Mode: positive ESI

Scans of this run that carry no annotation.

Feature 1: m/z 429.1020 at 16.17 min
strong (>30%): 73.051 147.073 149.051 324.998
medium (5-30%): 150.052 208.042 325.999 326.994 341.025 342.023

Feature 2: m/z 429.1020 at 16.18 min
strong (>30%): 73.051 147.071 149.049 324.996
medium (5-30%): 131.043 150.051 207.041 326.996 327.988 341.025

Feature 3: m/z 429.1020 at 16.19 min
strong (>30%): 73.052 147.071 149.050 207.038 324.996 341.030
medium (5-30%): 131.040 191.007 325.999 326.999

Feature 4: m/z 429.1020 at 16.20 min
strong (>30%): 73.051 147.071 149.050 324.998
medium (5-30%): 148.072 149.074 207.043 325.998 326.996 341.033

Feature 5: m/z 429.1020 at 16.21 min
strong (>30%): 73.050 147.071 149.053 324.993
medium (5-30%): 148.071 191.010 207.040 326.996 341.028 342.032

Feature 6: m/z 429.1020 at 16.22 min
strong (>30%): 73.051 147.070 149.050 324.995
medium (5-30%): 74.052 207.039 225.052 325.991 341.025 342.026

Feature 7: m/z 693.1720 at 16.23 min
strong (>30%): 693.174
medium (5-30%): 691.177
weak (<5%): 341.027

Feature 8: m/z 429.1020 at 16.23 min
strong (>30%): 73.050 147.072 149.052 324.995
medium (5-30%): 148.070 207.039 326.002 326.996 341.026 343.021

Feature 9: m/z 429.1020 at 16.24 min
strong (>30%): 73.051 147.070 149.050 207.037 324.995
medium (5-30%): 148.073 321.795 325.996 326.991 341.031

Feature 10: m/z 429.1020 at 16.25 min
strong (>30%): 73.051 147.073 149.052 326.998
medium (5-30%): 148.070 207.042 324.992 325.999 341.030 342.028

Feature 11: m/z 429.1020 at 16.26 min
strong (>30%): 73.051 147.071 149.053 324.995
medium (5-30%): 146.950 148.075 207.037 326.008 327.000 341.021

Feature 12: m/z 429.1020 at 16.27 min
strong (>30%): 73.051 147.070 149.052 207.037 324.998
medium (5-30%): 148.074 167.063 225.048 341.031 342.027

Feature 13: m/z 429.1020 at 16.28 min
strong (>30%): 73.051 147.070 149.050 149.070 324.994
medium (5-30%): 81.074 148.071 150.053 207.040 342.026

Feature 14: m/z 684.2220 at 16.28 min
strong (>30%): 221.092 341.028
medium (5-30%): 147.071 149.051 207.040 267.008 281.060 324.996 342.027 343.025

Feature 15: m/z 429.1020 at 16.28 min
strong (>30%): 73.051 147.072 149.049 324.997
medium (5-30%): 98.051 98.096 109.104 207.038 325.997 341.019

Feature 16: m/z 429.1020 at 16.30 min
strong (>30%): 73.049 147.072 149.051 324.994
medium (5-30%): 81.072 150.051 175.079 191.005 326.995 341.032

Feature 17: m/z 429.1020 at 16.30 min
strong (>30%): 73.051 147.072 149.053
medium (5-30%): 149.076 150.048 207.045 324.993 325.008 327.003 342.036

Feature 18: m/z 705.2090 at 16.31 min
strong (>30%): 705.208
weak (<5%): 704.534 705.012 705.514

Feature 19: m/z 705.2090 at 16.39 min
strong (>30%): 705.209

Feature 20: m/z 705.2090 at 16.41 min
strong (>30%): 705.209
weak (<5%): 284.073 535.383

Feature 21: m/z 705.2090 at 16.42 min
strong (>30%): 705.210
weak (<5%): 143.070 150.050 208.048 265.281 371.174 417.063 505.420 585.096 649.423

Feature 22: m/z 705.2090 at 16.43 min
strong (>30%): 705.208
weak (<5%): 142.956 268.993 269.030 357.156 364.416 462.122 496.221 537.499 691.678

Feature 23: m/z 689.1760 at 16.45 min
strong (>30%): 689.176

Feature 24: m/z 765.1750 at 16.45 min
strong (>30%): 765.176

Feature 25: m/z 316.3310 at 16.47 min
strong (>30%): 70.069 88.080 106.090 316.333
medium (5-30%): 102.098 126.961 197.104 237.122 272.309 298.314

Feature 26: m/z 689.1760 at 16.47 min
strong (>30%): 689.177

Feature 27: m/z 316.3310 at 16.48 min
strong (>30%): 70.070 88.080 106.091 316.333
medium (5-30%): 85.105 102.094 122.107 137.142 298.300 298.326

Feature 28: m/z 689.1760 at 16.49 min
strong (>30%): 689.176

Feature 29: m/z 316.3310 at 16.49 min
strong (>30%): 70.069 88.080 102.094 106.090 316.330
medium (5-30%): 85.103 89.084 254.294 298.158 298.322

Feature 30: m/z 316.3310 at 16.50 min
strong (>30%): 88.082 106.092 316.331
medium (5-30%): 70.068 71.088 102.097 236.113 261.120 272.302 298.319

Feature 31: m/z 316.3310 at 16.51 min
strong (>30%): 70.071 88.081 106.090 316.331
medium (5-30%): 102.094 107.094 236.961 298.322 299.310
weak (<5%): 71.092

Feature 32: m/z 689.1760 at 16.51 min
strong (>30%): 689.176
weak (<5%): 689.523

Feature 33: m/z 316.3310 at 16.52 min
strong (>30%): 88.079 106.091 316.330
medium (5-30%): 70.069 102.099 107.096 213.124 298.312
weak (<5%): 262.123 298.337

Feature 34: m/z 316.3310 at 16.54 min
strong (>30%): 88.079 106.092 298.316 316.333
medium (5-30%): 70.070 85.105 89.075 102.097 103.100 152.024

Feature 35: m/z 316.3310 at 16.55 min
strong (>30%): 70.067 88.080 106.091 316.330
medium (5-30%): 85.105 89.084 102.094 298.316
weak (<5%): 173.094 255.313

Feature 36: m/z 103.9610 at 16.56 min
strong (>30%): 92.053 93.064
medium (5-30%): 65.043 66.052 77.043 80.054

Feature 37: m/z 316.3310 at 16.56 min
strong (>30%): 88.080 106.090 298.320 316.330
medium (5-30%): 70.068 71.089 85.107 102.097 213.125 299.317

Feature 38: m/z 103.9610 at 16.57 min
strong (>30%): 65.044 77.042 78.039 80.058 92.055 93.059
medium (5-30%): 66.049 90.046

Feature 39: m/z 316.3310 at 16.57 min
strong (>30%): 70.070 88.080 106.091 316.329
medium (5-30%): 85.101 89.084 102.096 107.095 237.123 298.331

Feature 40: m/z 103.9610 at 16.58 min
strong (>30%): 92.053 93.062
medium (5-30%): 65.041 67.053 67.059 77.043 78.039 80.051 89.041 91.059

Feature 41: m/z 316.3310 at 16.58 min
strong (>30%): 70.069 88.080 106.090 316.331
medium (5-30%): 71.092 102.096 118.908 236.110 256.128 298.313

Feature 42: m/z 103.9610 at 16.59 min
strong (>30%): 67.058 81.073 92.053
medium (5-30%): 65.041 66.037 77.040 78.037 79.055 80.053 93.073

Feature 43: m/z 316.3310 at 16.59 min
strong (>30%): 70.069 88.080 106.091 316.333
medium (5-30%): 68.055 85.104 102.098 244.963 264.124 298.319

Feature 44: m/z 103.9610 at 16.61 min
strong (>30%): 65.042 92.055 93.063
medium (5-30%): 53.035 64.978 67.041 77.044 79.055 80.053

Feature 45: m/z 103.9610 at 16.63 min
strong (>30%): 65.044 66.050 67.057 77.043 79.059 80.053 92.054 93.063
medium (5-30%): 77.034 79.082

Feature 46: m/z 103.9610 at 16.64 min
strong (>30%): 65.043 66.050 92.053
medium (5-30%): 67.043 67.058 77.048 79.057 80.051 88.863 93.060

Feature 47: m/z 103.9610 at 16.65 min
strong (>30%): 65.041 77.043 79.059 92.051 92.063 93.061
medium (5-30%): 65.046 66.046 80.051 91.060

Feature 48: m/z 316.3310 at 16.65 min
strong (>30%): 88.080 106.090 316.332
medium (5-30%): 70.069 102.095 236.109 278.149 298.319 299.326
weak (<5%): 213.123

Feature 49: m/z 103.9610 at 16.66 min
strong (>30%): 65.042 92.054
medium (5-30%): 66.055 67.060 74.019 77.040 78.037 79.056 81.064 93.061

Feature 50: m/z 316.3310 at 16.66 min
strong (>30%): 88.080 106.091 316.330
medium (5-30%): 70.070 71.071 102.098 254.298 272.304 298.323 299.323

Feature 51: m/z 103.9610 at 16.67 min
strong (>30%): 65.041 77.043 92.053 93.062
medium (5-30%): 62.014 67.056 80.053 86.874 89.038 91.061

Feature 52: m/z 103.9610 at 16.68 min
strong (>30%): 65.044 92.054 93.059
medium (5-30%): 67.057 77.045 78.037 79.056 80.052 91.052
weak (<5%): 92.943

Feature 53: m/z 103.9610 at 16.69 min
strong (>30%): 65.043 92.053 93.062
medium (5-30%): 66.051 77.041 79.055 80.055 89.043 91.061

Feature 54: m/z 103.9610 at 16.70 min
strong (>30%): 65.042 92.055 93.062
medium (5-30%): 66.048 67.056 68.061 77.041 78.042 81.060 89.043

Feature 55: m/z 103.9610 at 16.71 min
strong (>30%): 65.043 89.043 92.054 93.062
medium (5-30%): 66.043 66.051 67.055 77.039 78.040 79.059

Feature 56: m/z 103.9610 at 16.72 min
strong (>30%): 65.041 77.047 80.051 92.056 93.062
medium (5-30%): 67.049 67.060 80.058 81.061 91.049

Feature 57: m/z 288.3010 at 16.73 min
strong (>30%): 106.090 270.287
medium (5-30%): 102.093 130.975 227.263 271.291
weak (<5%): 88.083 121.091 137.052 244.275

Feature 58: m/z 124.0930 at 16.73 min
strong (>30%): 83.063 107.063
medium (5-30%): 66.031 84.052 94.073 111.071

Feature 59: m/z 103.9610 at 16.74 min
strong (>30%): 65.042 80.057 92.055 93.060
medium (5-30%): 66.047 67.060 77.048 79.054 79.061 94.072

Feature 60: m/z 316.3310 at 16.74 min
strong (>30%): 88.080 106.091 316.331
medium (5-30%): 70.068 71.090 102.095 213.117 298.300 298.326 299.328

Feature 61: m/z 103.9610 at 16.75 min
strong (>30%): 65.044 77.043 79.060 80.052 92.053 93.062
medium (5-30%): 66.048 67.038 67.057 91.063

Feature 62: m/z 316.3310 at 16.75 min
strong (>30%): 88.079 106.090 316.331
medium (5-30%): 70.070 85.103 102.093 107.094 298.317
weak (<5%): 213.123 299.328

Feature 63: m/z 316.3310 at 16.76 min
strong (>30%): 70.069 88.080 106.091 316.330
medium (5-30%): 85.106 102.103 107.094 213.119 298.317
weak (<5%): 60.045

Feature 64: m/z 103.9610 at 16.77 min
strong (>30%): 65.043 67.059 77.042 80.052 92.054 93.061
medium (5-30%): 51.023 64.031 66.053 78.035

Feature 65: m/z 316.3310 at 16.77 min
strong (>30%): 88.079 106.090 316.331
medium (5-30%): 70.068 71.089 102.095 236.119 298.320 299.326
weak (<5%): 104.077

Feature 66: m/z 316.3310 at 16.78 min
strong (>30%): 88.078 102.094 106.092 316.329
medium (5-30%): 69.074 70.067 89.081 107.094 298.320 299.328

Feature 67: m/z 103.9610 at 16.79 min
strong (>30%): 65.042 91.057 92.054
medium (5-30%): 78.038 78.051 89.045 93.064

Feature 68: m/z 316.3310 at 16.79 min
strong (>30%): 70.069 88.080 106.092 316.330
medium (5-30%): 85.108 102.098 213.123 237.123 254.282 298.318

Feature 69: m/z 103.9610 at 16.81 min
strong (>30%): 65.041 79.059 92.053 93.059
medium (5-30%): 78.040 89.037

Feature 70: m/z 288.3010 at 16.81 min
strong (>30%): 70.068 88.080 106.090 288.301
medium (5-30%): 84.047 86.064 102.092 107.094
weak (<5%): 89.087 162.112

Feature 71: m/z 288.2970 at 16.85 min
strong (>30%): 70.071 88.080 106.091
medium (5-30%): 71.088 85.104 89.088 135.107 244.270 267.011 270.291

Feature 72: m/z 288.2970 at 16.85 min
strong (>30%): 70.073 88.079 106.090 270.283 288.300
medium (5-30%): 70.066 71.089 102.097 205.001 244.271
